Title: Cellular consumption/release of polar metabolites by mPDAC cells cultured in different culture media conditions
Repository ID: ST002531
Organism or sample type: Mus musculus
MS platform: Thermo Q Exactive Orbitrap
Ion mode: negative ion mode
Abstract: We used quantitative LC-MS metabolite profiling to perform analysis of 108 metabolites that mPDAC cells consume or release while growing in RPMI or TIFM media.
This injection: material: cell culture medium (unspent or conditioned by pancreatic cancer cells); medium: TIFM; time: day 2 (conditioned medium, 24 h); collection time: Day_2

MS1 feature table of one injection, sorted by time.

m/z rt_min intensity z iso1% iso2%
865.186 9.63 3.5e4 - - -
464.100 9.63 3.2e4 - - -
74.994 9.63 2.8e4 - - -
194.048 9.65 1.6e5 - - -
436.168 9.65 4.5e4 - - -
95.015 9.65 4.5e4 - - -
245.045 9.65 3.3e4 - - -
299.033 9.65 3.2e4 - - -
178.074 9.65 3.0e4 - - -
586.763 9.65 2.8e4 - - -
305.098 9.65 2.4e4 - - -
384.520 9.65 2.1e4 - - -
264.075 9.65 2.0e4 - - -
131.036 9.67 1.9e5 - - -
123.049 9.67 1.9e5 - - -
215.045 9.67 1.2e5 - - -
136.053 9.67 7.3e4 - - -
371.163 9.67 6.6e4 - - -
367.030 9.67 6.6e4 - - -
184.074 9.67 6.2e4 - - -
211.074 9.67 4.4e4 - - -
547.172 9.67 3.7e4 - - -
332.110 9.67 3.7e4 - - -
290.140 9.67 2.9e4 - - -
369.113 9.67 2.8e4 - - -
217.043 9.67 2.6e4 - - -
304.030 9.67 2.6e4 - - -
257.035 9.67 2.6e4 - - -
361.010 9.69 1.5e5 - - -
74.024 9.69 1.1e5 - - -
209.936 9.69 9.0e4 - - -
258.984 9.69 8.7e4 - - -
360.014 9.69 4.5e4 - - -
553.192 9.69 4.1e4 - - -
211.933 9.69 4.0e4 - - -
116.073 9.69 3.5e4 - - -
212.067 9.69 3.5e4 - - -
201.040 9.69 3.1e4 - - -
212.930 9.69 2.2e4 - - -
248.074 9.71 2.4e5 - - -
105.039 9.71 2.1e5 - - -
149.056 9.71 1.2e5 - - -
205.054 9.71 1.1e5 - - -
293.012 9.71 1.0e5 - - -
87.009 9.71 1.0e5 - - -
116.929 9.71 9.0e4 - - -
141.018 9.71 6.8e4 - - -
286.914 9.71 6.3e4 - - -
417.191 9.71 6.2e4 - - -
239.025 9.71 5.1e4 - - -
174.956 9.71 4.7e4 - - -
295.010 9.71 4.1e4 - - -
95.015 9.71 3.9e4 - - -
222.064 9.71 3.5e4 - - -
199.002 9.71 3.4e4 - - -
265.004 9.71 2.7e4 - - -
317.003 9.71 2.7e4 - - -
227.131 9.71 2.2e4 - - -
277.061 9.73 5.9e4 - - -
166.064 9.73 4.8e4 - - -
162.050 9.73 4.6e4 - - -
91.041 9.73 4.0e4 - - -
288.911 9.73 3.1e4 - - -
336.165 9.75 1.4e5 - - -
79.958 9.75 1.0e5 - - -
356.092 9.75 1.0e5 - - -
288.078 9.75 7.1e4 - - -
260.982 9.75 6.5e4 - - -
324.046 9.75 5.3e4 - - -
334.960 9.75 4.0e4 - - -
283.083 9.75 3.2e4 - - -
319.030 9.77 1.0e5 1 20 -
115.005 9.77 6.4e4 - - -
382.051 9.77 4.6e4 - - -
204.058 9.77 3.1e4 - - -
109.042 9.77 3.0e4 - - -
210.101 9.77 2.4e4 - - -
81.046 9.77 2.1e4 - - -
73.030 9.77 2.1e4 - - -
313.097 9.79 1.0e5 - - -
94.990 9.79 5.6e4 - - -
668.066 9.79 3.7e4 - - -
408.048 9.79 3.6e4 - - -
115.969 9.79 2.8e4 - - -
74.214 9.79 2.5e4 - - -
165.602 9.79 2.3e4 - - -
167.045 9.81 1.0e5 - - -
292.061 9.81 1.0e5 - - -
418.004 9.81 3.8e4 - - -
130.088 9.81 3.6e4 - - -
309.090 9.81 3.6e4 - - -
543.019 9.81 3.2e4 - - -
181.040 9.81 3.1e4 - - -
115.967 9.81 2.4e4 - - -
486.025 9.81 2.3e4 - - -
229.046 9.81 2.2e4 - - -
132.069 9.83 1.1e5 - - -
121.030 9.83 5.5e4 - - -
297.077 9.83 4.3e4 - - -
172.062 9.83 4.0e4 - - -
273.002 9.83 3.6e4 - - -
107.226 9.83 3.4e4 - - -
185.966 9.83 2.8e4 - - -
630.126 9.83 2.7e4 - - -
90.446 9.83 2.2e4 - - -
127.052 9.85 2.5e5 - - -
149.076 9.85 1.9e5 - - -
683.181 9.85 1.5e5 - - -
124.000 9.85 1.1e5 - - -
146.060 9.85 8.2e4 - - -
396.022 9.85 6.8e4 - - -
123.993 9.85 5.8e4 - - -
94.989 9.85 3.0e4 - - -
682.176 9.85 2.9e4 - - -
115.004 9.87 1.1e5 - - -
124.021 9.87 9.6e4 - - -
524.040 9.87 7.4e4 - - -
521.037 9.87 7.1e4 - - -
649.057 9.87 4.2e4 - - -
152.084 9.87 3.6e4 - - -
157.052 9.87 2.8e4 - - -
384.525 9.87 2.6e4 - - -
256.238 9.87 2.6e4 - - -
275.095 9.89 1.7e5 - - -
273.082 9.89 7.9e4 - - -
192.020 9.89 7.7e4 - - -
127.007 9.89 7.2e4 - - -
774.074 9.89 4.3e4 - - -
159.534 9.89 4.1e4 - - -
279.079 9.89 4.0e4 - - -
151.077 9.89 3.9e4 - - -
334.990 9.89 3.5e4 - - -
271.345 9.89 3.0e4 - - -
501.051 9.89 2.9e4 - - -
286.063 9.89 2.6e4 - - -
146.693 9.89 2.4e4 - - -
159.068 9.89 2.3e4 - - -
312.352 9.89 2.3e4 - - -
93.007 9.89 2.2e4 - - -
81.553 9.89 2.1e4 - - -
77.970 9.89 2.0e4 - - -
108.013 9.91 1.2e5 - - -
96.010 9.91 9.4e4 - - -
119.018 9.91 7.2e4 - - -
668.035 9.91 5.2e4 - - -
899.089 9.91 4.8e4 - - -
201.073 9.91 4.2e4 - - -
646.053 9.91 4.1e4 - - -
278.099 9.91 3.9e4 - - -
555.109 9.91 3.5e4 - - -
753.667 9.91 3.5e4 - - -
137.025 9.91 3.4e4 - - -
128.998 9.91 3.1e4 - - -
98.808 9.91 2.7e4 - - -
121.110 9.91 2.6e4 - - -
687.964 9.91 2.4e4 - - -
85.190 9.91 2.4e4 - - -
102.876 9.91 2.3e4 - - -
111.491 9.91 2.2e4 - - -
119.947 9.91 2.2e4 - - -
903.484 9.91 2.1e4 - - -
98.813 9.91 2.0e4 - - -
113.226 9.91 2.0e4 - - -
87.592 9.91 2.0e4 - - -
96.985 9.93 9.6e4 - - -
188.106 9.93 5.6e4 - - -
755.096 9.93 5.6e4 - - -
224.252 9.93 3.1e4 - - -
264.922 9.93 2.6e4 - - -
271.320 9.93 2.5e4 - - -
227.528 9.93 2.5e4 - - -
85.251 9.93 2.4e4 - - -
130.847 9.93 2.4e4 - - -
107.594 9.93 2.3e4 - - -
155.718 9.93 2.3e4 - - -
72.391 9.93 2.1e4 - - -
74.221 9.93 2.1e4 - - -
164.001 9.95 1.9e5 - - -
499.055 9.95 1.6e5 - - -
502.059 9.95 1.5e5 - - -
627.077 9.95 1.1e5 - - -
752.094 9.95 1.0e5 - - -
129.016 9.95 9.0e4 - - -
100.041 9.95 6.6e4 - - -
505.062 9.95 6.5e4 - - -
167.005 9.95 6.5e4 - - -
80.966 9.95 6.3e4 - - -
877.107 9.95 6.1e4 - - -
749.089 9.95 5.8e4 - - -
630.079 9.95 4.7e4 - - -
880.111 9.95 4.6e4 - - -
865.178 9.95 4.3e4 - - -
374.040 9.95 3.7e4 - - -
350.364 9.95 3.4e4 - - -
159.416 9.95 3.4e4 - - -
94.972 9.95 3.3e4 - - -
119.055 9.95 3.1e4 - - -
168.752 9.95 3.0e4 - - -
626.069 9.95 3.0e4 - - -
341.982 9.95 2.7e4 - - -
